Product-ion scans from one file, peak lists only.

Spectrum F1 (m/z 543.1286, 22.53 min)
strong (>30%): 153.0201 543.1297
medium (5-30%): 154.0211 231.0793 391.1193 417.0986
weak (<5%): 232.0707 392.0737 418.1012
